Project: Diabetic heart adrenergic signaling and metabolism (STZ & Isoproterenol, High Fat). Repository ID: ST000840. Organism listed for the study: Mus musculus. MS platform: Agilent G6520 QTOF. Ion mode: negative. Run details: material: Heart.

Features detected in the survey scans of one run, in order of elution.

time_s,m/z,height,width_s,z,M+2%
1591,585.303,7.2e2,11,-,-
1592,811.425,1.5e3,7,-,-
1592,655.344,1.3e3,17,-,-
1592,677.354,1.3e3,14,-,-
1592,651.357,1.3e3,10,-,-
1592,703.363,1.3e3,19,-,-
1592,606.334,1.2e3,11,-,-
1592,646.343,1.1e3,25,-,-
1592,660.356,1.1e3,8,-,-
1592,695.357,1.1e3,20,1,-
1592,747.375,1.1e3,14,-,-
1592,543.299,1.1e3,14,-,-
1592,514.269,1.0e3,9,-,-
1592,641.332,1.0e3,14,-,-
1592,419.261,9.7e2,9,-,-
1592,666.337,9.2e2,14,-,-
1592,650.373,9.1e2,12,-,-
1592,794.406,8.8e2,4,-,-
1592,835.441,8.5e2,7,-,-
1592,614.310,8.4e2,11,-,-
1592,624.342,8.2e2,11,-,-
1592,417.248,8.2e2,9,-,-
1592,746.365,8.1e2,12,-,-
1592,560.285,7.5e2,6,-,-
1593,448.269,1.5e3,19,-,-
1593,705.362,1.4e3,13,-,-
1593,605.337,1.3e3,24,-,-
1593,707.371,1.3e3,18,-,-
1593,504.293,1.3e3,12,-,-
1593,781.416,1.2e3,4,-,-
1593,751.374,1.2e3,10,-,-
1593,626.336,1.2e3,8,-,-
1593,620.337,1.2e3,19,-,-
1593,502.279,1.2e3,9,-,-
1593,731.373,1.2e3,17,1,-
1593,744.385,1.1e3,5,-,-
1593,745.383,1.1e3,6,-,-
1593,610.338,1.1e3,8,-,-
1593,648.333,1.0e3,9,-,-
1593,417.263,9.9e2,9,-,-
1593,616.335,8.5e2,5,-,-
1593,863.422,8.5e2,10,-,-
1593,588.324,8.4e2,12,-,-
1593,506.280,8.0e2,6,-,-
1594,739.379,1.6e3,15,-,-
1594,728.366,1.5e3,18,-,-
1594,769.382,1.4e3,14,1,82
1594,756.401,1.4e3,11,-,-
1594,609.355,1.4e3,29,-,-
1594,714.368,1.4e3,18,-,-
1594,642.334,1.3e3,5,-,-
1594,658.345,1.2e3,18,-,-
1594,768.372,1.2e3,13,-,-
1594,839.409,1.1e3,15,-,-
1594,654.335,1.1e3,16,-,-
1594,638.342,1.1e3,15,-,-
1594,632.335,1.1e3,7,-,-
1594,653.353,1.0e3,10,-,-
1594,601.315,1.0e3,5,-,-
1594,694.354,9.7e2,16,-,-
1594,627.335,9.6e2,14,-,-
1594,814.400,9.5e2,18,-,-
1594,696.345,9.4e2,14,-,-
1594,640.329,9.3e2,9,-,-
1594,347.095,8.8e2,9,-,-
1594,855.440,8.8e2,7,-,-
1594,853.424,8.7e2,17,-,-
1594,566.318,7.9e2,9,-,-
1594,520.283,7.6e2,16,-,-
1594,836.428,7.4e2,8,-,-
1594,523.278,7.0e2,11,-,-
1595,791.410,1.6e3,7,-,-
1595,268.904,1.6e3,62,-,-
1595,783.414,1.6e3,11,-,-
1595,687.366,1.5e3,17,1,107
1595,809.432,1.4e3,8,-,-
1595,736.365,1.4e3,21,-,-
1595,723.365,1.4e3,21,-,-
1595,741.373,1.3e3,13,-,-
1595,716.385,1.3e3,19,-,-
1595,773.396,1.3e3,21,-,-
1595,721.360,1.2e3,25,-,-
1595,743.381,1.2e3,15,-,-
1595,785.388,1.2e3,13,1,-
1595,738.364,1.2e3,17,-,-
1595,603.335,1.2e3,22,-,-
1595,829.417,1.1e3,7,-,-
1595,873.452,1.1e3,7,-,-
1595,831.406,1.1e3,29,-,-
1595,810.420,1.1e3,19,-,-
1595,827.420,1.1e3,18,-,-
1595,718.383,1.1e3,13,-,-
1595,784.407,1.0e3,15,-,-
1595,630.326,9.8e2,11,-,-
1595,748.368,9.6e2,10,-,-
1595,796.401,9.1e2,16,-,-
1595,599.334,9.0e2,16,-,-
1595,613.322,9.0e2,10,-,-
1595,856.434,8.4e2,7,-,-
1595,893.433,8.2e2,6,-,-
1595,851.416,7.8e2,16,-,-
1595,776.381,7.8e2,10,-,-
1595,798.405,7.7e2,13,-,-
1595,191.023,7.4e2,18,-,-
1595,858.432,7.2e2,10,-,-
1596,659.354,1.6e3,18,-,-
1596,339.036,1.4e3,38,-,-
1596,806.362,1.3e3,7,-,-
1596,740.380,1.3e3,15,-,-
1596,712.364,1.3e3,9,-,-
1596,717.381,1.3e3,26,-,-
1596,742.393,1.2e3,18,-,-
1596,779.393,1.2e3,14,-,-
1596,726.376,1.2e3,9,-,-
1596,625.347,1.2e3,14,-,-
1596,799.412,1.2e3,17,-,-
1596,692.355,1.2e3,10,-,-
1596,669.366,1.1e3,12,-,-
1596,871.429,1.1e3,10,-,-
1596,634.356,1.1e3,14,-,-
1596,774.389,1.0e3,14,-,-
1596,724.367,1.0e3,20,-,-
1596,853.443,1.0e3,9,-,-
1596,812.415,9.4e2,18,-,-
1596,546.311,9.0e2,22,-,-
1596,828.411,8.7e2,11,-,-
1596,848.424,8.5e2,9,-,-
1596,850.407,8.1e2,10,-,-
1596,668.328,8.0e2,16,-,-
1596,929.454,7.7e2,5,-,-
1596,842.412,7.4e2,6,-,-
1597,737.375,1.6e3,25,-,-
1597,462.281,1.6e3,31,-,-
1597,655.355,1.5e3,13,-,-
1597,693.358,1.4e3,11,-,-
1597,684.348,1.3e3,8,-,-
1597,761.392,1.3e3,14,-,-
1597,621.338,1.2e3,20,-,-
1597,768.387,1.1e3,18,-,-
1597,274.055,1.1e3,30,-,-
1597,832.397,1.1e3,17,-,-
1597,763.373,1.1e3,10,-,-
1597,719.369,1.0e3,12,-,-
1597,472.260,9.8e2,14,-,-
1597,678.356,9.6e2,12,-,-
1597,549.297,9.3e2,16,-,-
1597,764.357,8.4e2,9,-,-
1597,905.424,8.4e2,9,-,-
1597,590.334,7.8e2,6,-,-
1597,891.436,7.5e2,23,-,-
1597,177.044,7.2e2,4,-,-
1597,816.393,7.1e2,9,-,-
1598,289.914,1.5e3,22,-,-
1598,260.923,1.4e3,58,-,-
1598,710.348,1.3e3,15,-,-
1598,490.297,1.3e3,11,-,-
1598,769.372,1.3e3,9,-,-
1598,845.407,1.3e3,15,-,-
1598,470.258,1.2e3,40,-,-
1598,290.908,1.2e3,19,-,-
1598,857.418,1.2e3,16,-,-
1598,875.428,1.2e3,16,1,83
1598,192.072,1.1e3,69,-,-
1598,629.341,1.1e3,10,-,-
1598,772.387,1.1e3,12,-,-
1598,927.459,1.0e3,8,-,-
1598,253.023,9.1e2,16,-,-
1598,544.303,9.1e2,24,-,-
1598,874.443,8.9e2,8,-,-
1598,859.420,8.3e2,11,-,-
1598,778.385,7.7e2,18,-,-
1598,887.430,7.4e2,14,-,-
1598,830.411,7.4e2,10,-,-
1599,765.385,1.6e3,14,-,-
1599,849.416,1.3e3,11,1,-
1599,289.911,1.2e3,63,-,-
1599,686.361,1.2e3,17,-,-
1599,807.386,1.2e3,11,1,-
1599,837.409,1.1e3,9,-,-
1599,797.397,1.1e3,6,-,-
1599,710.359,1.1e3,19,-,-
1599,531.293,1.1e3,12,-,-
1599,889.435,7.8e2,10,-,-
1599,514.289,7.1e2,20,-,-
1600,847.419,1.5e3,20,-,-
1600,582.363,1.4e3,34,-,-
1600,491.274,1.4e3,13,-,-
1600,347.211,1.3e3,10,-,-
1600,792.399,1.3e3,9,-,-
1600,601.330,1.2e3,9,-,-
1600,548.297,1.1e3,29,-,-
1600,775.380,1.1e3,21,-,-
1600,901.441,9.7e2,16,-,-
1600,909.447,9.6e2,12,1,95
1600,667.349,9.1e2,11,-,-
1600,967.451,8.8e2,9,-,-
1600,649.336,8.8e2,7,-,-
1600,599.348,8.6e2,12,-,-
1600,830.397,8.3e2,12,-,-
1600,627.347,8.2e2,11,-,-
1600,913.440,8.0e2,4,-,-
1600,895.414,7.2e2,8,-,-
1601,530.318,1.2e3,30,-,-
1601,903.434,1.1e3,19,-,-
1601,657.356,1.0e3,13,-,-
1601,939.440,1.0e3,14,1,-
1601,833.396,9.5e2,15,-,-
1601,801.405,9.4e2,11,-,-
1601,921.440,8.8e2,9,-,-
1601,318.150,8.3e2,54,-,-
1601,919.438,8.3e2,13,-,-
1601,641.345,7.0e2,10,-,-
1602,174.061,1.5e3,181,-,-
1602,767.374,1.5e3,18,-,-
1602,406.248,1.2e3,22,-,-
1602,883.431,1.2e3,19,1,-
1602,364.240,1.0e3,26,-,-
1602,743.392,1.0e3,10,-,-
1602,563.351,9.3e2,15,-,-
1602,805.371,9.0e2,10,-,-
1602,867.424,8.1e2,10,-,-
1602,589.355,8.0e2,5,-,-
1602,937.426,7.6e2,13,-,-
1603,490.303,1.5e3,6,-,-
1603,347.092,1.0e3,5,-,-
1603,650.389,8.1e2,5,-,-
1603,365.888,7.7e2,9,-,-
1603,566.325,7.5e2,9,-,-
1604,423.277,1.6e3,44,-,-
1604,347.215,1.4e3,25,-,-
1604,444.248,1.3e3,35,-,-
1604,751.361,1.3e3,12,-,-
1604,739.370,1.3e3,10,-,-
1604,845.393,1.3e3,12,-,-
1604,391.247,1.2e3,19,-,-
1604,278.157,1.1e3,29,-,-
1604,502.298,1.0e3,9,-,-
1604,610.347,9.3e2,16,-,-
1604,420.256,8.3e2,8,-,-
1604,457.287,8.0e2,13,-,-
1604,392.244,7.3e2,26,-,-
1605,445.285,1.5e3,10,-,-
1605,405.016,1.2e3,16,-,-
1605,192.075,8.4e2,14,-,-
1605,941.437,8.0e2,6,-,-
1605,834.409,8.0e2,21,-,-
1605,651.344,7.6e2,7,-,-
1605,686.372,7.4e2,12,-,-
1606,681.350,1.2e3,6,-,-
1606,505.286,1.1e3,5,-,-
1606,575.320,8.8e2,6,-,-
1606,532.322,8.3e2,8,-,-
1606,682.343,8.3e2,8,-,-
1606,620.343,8.1e2,11,-,-
1607,582.370,1.4e3,8,-,-
1607,349.024,1.2e3,9,-,-
1607,349.074,1.2e3,10,-,-
1607,436.279,9.9e2,9,-,-
1607,527.279,7.9e2,6,-,-
1607,1005.008,7.6e2,48,-,-
1607,250.984,7.1e2,8,-,-
1607,770.396,6.8e2,8,-,-
1608,369.117,1.3e3,7,-,-
1608,959.972,1.2e3,41,-,-
1608,195.023,8.1e2,11,-,-
1608,631.333,8.1e2,7,-,-
1608,506.292,8.0e2,17,-,-
1608,409.281,7.8e2,33,-,-
1608,383.073,7.8e2,15,-,-
1609,209.936,1.5e3,105,-,-
1609,393.033,1.5e3,8,-,-
1609,477.291,1.2e3,10,-,-
1609,445.280,1.1e3,21,-,-
1609,402.151,1.1e3,13,-,-
1609,533.329,9.8e2,10,-,-
1609,361.192,8.8e2,11,-,-
1609,691.371,8.1e2,21,-,-
1609,329.031,7.5e2,14,-,-
1609,785.402,6.9e2,8,-,-
1610,429.010,1.6e3,8,-,-
1610,453.002,1.2e3,10,-,-
1610,117.039,1.1e3,9,-,-
1610,655.362,1.0e3,20,-,-
1610,431.003,8.1e2,11,-,-
1610,137.938,6.9e2,43,-,-
1611,450.306,1.4e3,33,-,-
1611,681.365,1.0e3,6,-,-
1611,414.257,8.5e2,41,-,-
1611,193.062,8.1e2,5,-,-
1611,315.056,8.0e2,7,-,-
1611,161.103,7.9e2,5,-,-
1611,138.941,7.9e2,18,-,-
1611,763.349,7.4e2,7,-,-
1612,401.056,1.3e3,8,-,-
1612,447.023,1.1e3,13,-,-
1612,361.191,1.0e3,33,-,-
1612,380.974,8.9e2,4,-,-
1612,270.903,8.2e2,18,-,-
1613,474.284,7.7e2,9,-,-
1613,611.341,7.5e2,11,-,-
1613,457.295,7.4e2,7,-,-
1614,365.225,9.5e2,32,-,-
1614,583.343,7.8e2,17,-,-
1614,415.276,7.5e2,11,-,-
1614,809.416,6.9e2,7,-,-
1615,504.299,9.0e2,34,-,-
1615,516.305,7.0e2,20,-,-
1615,276.933,6.8e2,7,-,-
1616,401.051,1.3e3,8,-,-
1616,287.099,1.3e3,5,-,-
1616,314.909,1.2e3,30,-,-
1616,505.279,1.0e3,12,-,-
1617,176.903,1.3e3,5,-,-
1617,338.900,1.0e3,52,-,-
1617,661.375,1.0e3,8,-,-
1617,239.064,8.7e2,19,-,-
1617,635.207,8.5e2,12,-,-
1617,261.130,8.0e2,19,-,-
1618,337.901,1.3e3,97,-,-
1618,448.283,1.3e3,9,-,-
1618,318.887,8.7e2,26,-,-
1619,249.035,1.5e3,53,-,-
1619,290.907,1.0e3,25,-,-
1619,359.126,8.9e2,7,-,-
1620,327.029,1.3e3,33,-,-
1620,273.885,9.8e2,55,-,-
1620,274.059,9.5e2,15,-,-
1620,565.323,9.2e2,21,-,-
1621,448.275,1.3e3,35,-,-
1621,401.057,1.0e3,10,-,-
1621,321.078,8.9e2,14,-,-
1621,639.329,7.4e2,13,-,-
1621,400.059,7.3e2,6,-,-
1621,423.049,6.9e2,15,-,-
1621,644.363,6.8e2,14,-,-
1622,394.980,1.5e3,8,-,-
1622,444.243,1.1e3,14,-,-
1622,111.004,1.1e3,21,-,-
1622,430.253,7.4e2,13,-,-
1622,493.280,7.1e2,8,-,-
1623,275.221,1.1e3,39,-,-
1623,185.154,1.1e3,10,-,-
1623,637.343,1.1e3,12,-,-
1623,274.054,1.0e3,76,-,-
1623,202.057,6.9e2,70,-,-
1624,501.274,1.6e3,19,-,-
1624,671.343,1.0e3,16,-,-
1625,635.202,8.6e2,9,-,-
1625,278.155,8.0e2,39,-,-
1626,938.995,9.5e2,280,-,-
1626,313.911,7.5e2,18,-,-
1626,502.265,7.1e2,8,-,-
1626,185.157,6.9e2,7,-,-
1627,523.107,9.1e2,23,-,-
1627,505.273,8.9e2,6,-,-
1627,603.964,8.7e2,70,-,-
1628,681.366,7.7e2,7,-,-
1628,334.142,6.8e2,9,-,-
1630,195.909,1.3e3,35,-,-
1631,276.934,6.8e2,33,-,-
1632,177.043,1.2e3,29,-,-
1632,350.863,9.2e2,42,-,-
1632,649.211,9.0e2,24,-,-
1632,582.374,8.5e2,18,-,-
1632,513.292,8.1e2,20,-,-
1632,468.128,8.0e2,12,-,-
1632,321.201,7.4e2,13,-,-
1632,464.280,6.9e2,5,-,-
1634,122.970,1.4e3,36,-,-
1634,544.971,1.3e3,10,-,-
1634,385.067,1.1e3,16,-,-
1634,418.242,7.0e2,15,-,-
1635,501.269,1.4e3,26,-,-
1635,213.186,1.3e3,12,-,-
1635,383.070,1.2e3,16,-,-
1635,289.914,8.8e2,32,-,-
1635,347.096,7.0e2,23,-,-
1636,213.190,1.1e3,7,-,-
1636,637.356,9.3e2,10,-,-
1636,701.377,7.4e2,11,-,-
1636,417.270,6.8e2,7,-,-
1637,347.217,1.1e3,15,-,-
1637,491.276,1.0e3,8,-,-
1638,593.133,1.0e3,28,-,-
1638,661.371,7.4e2,34,-,-
1638,380.905,7.2e2,26,-,-
1638,219.847,7.0e2,17,-,-
1639,280.985,8.6e2,16,-,-
1639,582.366,7.9e2,7,-,-
1639,302.932,7.5e2,18,-,-
1639,709.350,7.0e2,23,-,-
1640,828.992,9.6e2,162,-,-
1640,450.301,8.9e2,17,-,-
1640,171.141,7.9e2,10,-,-
1640,418.249,7.6e2,19,-,-
1641,488.281,1.0e3,16,-,-
1641,316.886,7.1e2,11,-,-
1642,591.341,1.1e3,22,-,-
1642,446.135,9.3e2,15,-,-
1642,404.237,8.5e2,34,-,-
